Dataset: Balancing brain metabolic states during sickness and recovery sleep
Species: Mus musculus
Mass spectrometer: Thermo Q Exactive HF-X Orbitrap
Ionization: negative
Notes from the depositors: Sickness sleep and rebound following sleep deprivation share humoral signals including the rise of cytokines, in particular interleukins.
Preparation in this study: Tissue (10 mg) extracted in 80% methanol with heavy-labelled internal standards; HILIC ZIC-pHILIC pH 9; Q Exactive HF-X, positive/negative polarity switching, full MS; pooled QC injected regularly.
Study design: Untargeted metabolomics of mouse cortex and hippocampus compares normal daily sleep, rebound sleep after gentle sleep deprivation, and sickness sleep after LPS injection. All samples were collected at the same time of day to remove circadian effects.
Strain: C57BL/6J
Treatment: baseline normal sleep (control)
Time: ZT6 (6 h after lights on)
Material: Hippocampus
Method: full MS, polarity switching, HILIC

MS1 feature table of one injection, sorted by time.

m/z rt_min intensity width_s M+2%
314.8789 16.11 3.1e5 7 -
178.9336 16.13 3.5e6 7 -
326.8508 16.13 2.3e6 6 -
432.8148 16.13 1.8e6 6 -
366.8431 16.13 1.5e6 5 -
274.8865 16.13 1.4e6 7 -
396.8243 16.13 4.3e5 5 -
488.7814 16.13 3.9e5 5 -
462.7963 16.13 3.8e5 5 -
246.9042 16.13 3.7e5 15 -
260.8791 16.15 3.9e6 6 -
382.8171 16.15 1.3e6 6 -
448.7889 16.15 1.2e6 5 -
161.9571 16.15 5.6e5 9 -
140.9393 16.15 4.8e5 10 -
262.8772 16.15 4.7e5 8 -
356.8320 16.15 4.0e5 7 -
342.8246 16.17 2.5e6 6 -
234.8940 16.17 1.7e6 8 -
200.9415 16.17 1.5e6 9 -
464.7625 16.17 9.0e5 5 -
412.7983 16.17 4.7e5 5 -
296.8941 16.17 4.5e5 10 -
282.8869 16.17 4.4e5 8 -
252.9045 16.17 4.2e5 8 -
244.9311 16.17 3.9e5 9 -
304.8689 16.17 3.9e5 7 -
344.8227 16.17 3.8e5 7 -
276.8529 16.19 4.5e6 5 19
260.9050 16.19 2.8e6 5 -
320.8427 16.19 1.1e6 8 -
290.8603 16.19 1.1e6 7 -
398.7909 16.19 1.1e6 7 -
480.7366 16.19 9.1e5 6 -
194.9075 16.19 7.6e5 8 -
372.8057 16.19 5.6e5 7 -
334.8500 16.19 3.7e5 8 -
428.7720 16.19 3.7e5 7 -
400.7890 16.19 3.6e5 5 -
482.7346 16.19 3.3e5 6 -
494.7438 16.19 3.2e5 5 -
536.7036 16.19 3.1e5 6 -
238.8587 16.21 3.7e6 5 -
138.0193 16.21 3.4e6 9 -
162.9471 16.21 3.4e6 6 -
358.7986 16.21 2.8e6 9 27
414.7649 16.21 1.7e6 8 -
420.7989 16.21 4.5e5 9 -
510.7174 16.21 3.2e5 6 -
618.6492 16.21 3.0e5 4 -
78.9588 16.22 2.8e6 9 -
496.7106 16.22 1.2e6 10 -
160.9462 16.22 8.3e5 10 -
416.7629 16.22 5.2e5 9 -
498.7086 16.22 4.8e5 8 -
596.6670 16.22 4.1e5 6 -
634.6231 16.22 3.8e5 9 -
552.6770 16.22 3.6e5 10 -
458.7547 16.22 3.3e5 7 -
160.9651 16.22 3.3e5 4 -
121.0291 16.24 4.1e6 15 -
172.9255 16.26 5.8e5 13 -
160.9447 16.26 3.7e5 9 -
250.8678 16.28 3.2e6 24 -
216.9152 16.28 2.3e6 13 -
177.9309 16.28 1.9e6 13 -
398.8168 16.28 9.6e5 11 -
474.7285 16.28 9.3e5 13 -
210.8814 16.28 6.9e5 11 -
116.9615 16.28 4.8e5 9 -
268.8784 16.28 3.5e5 23 -
100.9643 16.28 3.3e5 13 -
636.6856 16.28 3.2e5 13 -
218.9134 16.28 3.2e5 12 -
118.9573 16.30 4.9e6 12 -
219.1749 16.30 3.3e6 15 -
512.6842 16.30 2.6e6 11 -
298.8607 16.30 2.2e6 11 20
436.7726 16.30 2.0e6 10 -
156.9131 16.30 1.8e6 11 -
84.0089 16.30 1.8e6 35 -
514.6822 16.30 1.3e6 11 -
254.8711 16.30 9.6e5 11 -
74.9676 16.30 8.5e5 13 -
438.7706 16.30 6.3e5 12 -
568.6512 16.30 5.9e5 11 -
536.7290 16.30 5.6e5 11 -
242.8944 16.30 4.8e5 10 -
360.8612 16.30 4.5e5 13 -
378.7686 16.30 3.8e5 9 -
430.7387 16.32 3.5e6 11 -
306.8342 16.32 2.0e6 21 -
312.8682 16.32 1.6e6 24 -
432.7367 16.32 1.5e6 11 -
650.5969 16.32 8.2e5 10 57
112.9853 16.32 6.6e5 121 -
444.7461 16.32 6.5e5 19 -
570.6490 16.32 4.1e5 11 -
390.7779 16.32 4.0e5 18 -
574.6849 16.32 4.0e5 11 -
95.9798 16.32 3.7e5 4 -
476.7266 16.32 3.5e5 15 -
144.9541 16.32 3.2e5 13 -
412.8243 16.32 3.1e5 21 -
528.6896 16.32 3.0e5 14 -
73.0293 16.34 2.8e6 15 -
388.7798 16.34 1.3e6 19 -
350.8239 16.34 1.2e6 21 -
141.9732 16.34 1.0e6 16 -
612.6409 16.34 8.7e5 11 73
119.0013 16.34 8.2e5 16 -
183.9648 16.34 6.5e5 15 -
97.9835 16.34 5.6e5 16 -
240.8568 16.34 5.1e5 12 -
252.8660 16.34 4.8e5 23 -
140.9785 16.34 4.4e5 15 -
160.9530 16.34 3.7e5 11 -
664.6041 16.34 3.5e5 12 -
143.1073 16.36 3.5e6 15 -
89.0242 16.36 1.9e6 45 -
450.7801 16.36 4.9e5 19 -
116.9492 16.36 4.0e5 11 -
87.0449 16.37 3.4e6 26 -
102.0557 16.37 8.6e5 73 -
526.6918 16.39 7.2e5 16 -
112.0513 16.41 3.0e6 30 -
134.0468 16.41 1.6e6 185 -
564.6477 16.41 5.2e5 16 -
488.7359 16.41 4.5e5 19 -
308.8323 16.41 3.6e5 23 -
626.6483 16.41 3.1e5 17 53
112.0513 16.43 2.5e6 7 -
143.1073 16.49 3.1e6 5 -
540.6990 16.49 5.1e5 8 -
428.7720 16.49 3.0e5 10 -
502.7434 16.51 1.1e6 8 22
372.8057 16.51 3.6e5 9 -
716.6635 16.51 3.5e5 7 -
466.7850 16.51 3.2e5 9 -
464.7872 16.53 1.9e6 8 -
174.9515 16.53 7.3e5 19 -
290.8603 16.53 6.3e5 10 -
678.7073 16.53 3.8e5 9 -
524.7250 16.53 3.6e5 6 -
700.6897 16.53 3.0e5 7 -
486.7693 16.54 4.5e5 8 -
78.9588 16.56 2.9e6 10 -
426.8313 16.56 1.7e6 11 -
179.0556 16.56 9.8e5 15 -
640.7515 16.56 5.6e5 10 -
662.7336 16.56 3.1e5 9 -
602.7957 16.58 9.8e5 11 -
448.8134 16.58 8.7e5 11 -
234.8940 16.58 7.9e5 16 -
624.7776 16.58 5.5e5 9 -
121.0291 16.60 4.5e6 11 -
93.0343 16.60 4.4e6 29 -
388.8757 16.60 2.2e6 24 -
410.8576 16.60 1.2e6 21 -
101.0605 16.62 4.3e6 29 -
138.0193 16.62 3.5e6 18 -
78.9589 16.62 3.2e6 8 -
129.0917 16.62 2.5e6 34 -
93.0011 16.62 8.7e5 8 -
586.8215 16.62 8.3e5 26 -
196.9381 16.64 3.3e6 9 -
176.9603 16.64 1.4e6 10 -
174.9369 16.64 6.8e5 21 -
73.0293 16.66 2.8e6 33 -
96.9693 16.66 2.1e6 25 -
564.8395 16.66 1.6e6 41 -
174.9606 16.66 8.6e5 44 -
121.0292 16.68 4.1e6 6 -
171.1387 16.68 1.7e6 33 -
740.8041 16.68 3.2e5 45 -
274.8814 16.69 4.5e6 10 -
143.1074 16.69 3.5e6 6 -
112.0513 16.71 2.2e6 5 -
174.9517 16.71 8.7e5 16 -
174.9743 16.73 7.3e5 12 -
157.1229 16.77 4.5e6 59 -
219.1749 16.77 3.5e6 26 -
196.9381 16.77 3.4e6 14 -
372.9016 16.79 2.4e6 151 -
112.0513 16.81 2.7e6 17 -
275.8813 16.81 6.9e5 144 -
94.9804 16.83 4.7e6 17 -
78.9589 16.83 3.2e6 8 -
96.9693 16.83 2.3e6 23 -
84.0089 16.83 1.5e6 8 -
179.0556 16.83 9.8e5 6 -
129.0917 16.84 2.6e6 66 -
174.9519 16.84 1.0e6 12 -
394.8836 16.84 4.3e5 38 -
256.8708 16.84 3.1e5 145 -
121.0291 16.86 4.3e6 19 -
191.0193 16.86 5.2e5 153 -
78.9588 16.88 3.5e6 23 -
143.1073 16.88 3.4e6 14 -
548.8655 16.88 1.9e6 145 -
